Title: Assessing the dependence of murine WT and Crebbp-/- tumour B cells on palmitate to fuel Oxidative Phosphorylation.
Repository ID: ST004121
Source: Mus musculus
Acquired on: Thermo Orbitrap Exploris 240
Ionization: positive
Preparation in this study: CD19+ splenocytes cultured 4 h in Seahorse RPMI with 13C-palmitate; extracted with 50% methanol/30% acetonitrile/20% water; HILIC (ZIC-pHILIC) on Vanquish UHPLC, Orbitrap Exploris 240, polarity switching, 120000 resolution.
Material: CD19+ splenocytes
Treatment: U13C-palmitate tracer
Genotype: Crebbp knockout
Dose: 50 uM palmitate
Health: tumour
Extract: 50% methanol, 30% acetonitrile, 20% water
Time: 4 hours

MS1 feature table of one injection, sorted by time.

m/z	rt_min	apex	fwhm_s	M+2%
80.948	6.81	5.5e4	11	-
118.086	6.82	1.0e6	23	-
205.068	6.82	3.9e5	12	-
333.169	6.82	2.2e5	32	-
240.142	6.82	1.2e5	11	-
474.144	6.82	1.1e5	18	-
288.144	6.82	9.2e4	20	-
503.124	6.84	2.6e5	12	-
247.129	6.84	1.8e5	12	-
416.156	6.84	1.1e5	18	-
212.109	6.84	6.6e4	12	-
149.023	6.84	6.0e4	50	-
475.143	6.85	5.7e4	22	-
201.112	6.87	7.1e4	42	-
645.127	6.87	6.8e4	33	-
240.123	6.87	6.2e4	37	-
194.085	6.88	1.5e6	20	-
520.130	6.88	1.0e5	16	-
505.120	6.88	8.5e4	12	-
306.130	6.88	6.1e4	10	-
344.091	6.88	5.8e4	7	-
867.341	6.88	5.8e4	31	-
212.100	6.90	1.3e6	11	-
212.103	6.90	6.1e5	4	-
365.207	6.90	3.4e5	494	-
579.688	6.90	8.1e4	13	-
102.128	6.91	7.2e5	10	-
85.076	6.91	6.5e5	4	-
98.071	6.91	4.9e5	4	-
103.087	6.91	4.7e5	4	-
101.071	6.91	1.8e5	4	-
634.271	6.91	1.0e5	23	-
180.087	6.91	9.2e4	21	-
317.171	6.91	7.1e4	56	-
391.284	6.93	1.3e5	81	-
171.115	6.93	8.7e4	6	-
204.123	6.93	7.4e4	18	-
302.139	6.93	6.6e4	44	-
576.680	6.94	6.6e4	11	-
419.316	6.94	5.9e4	67	-
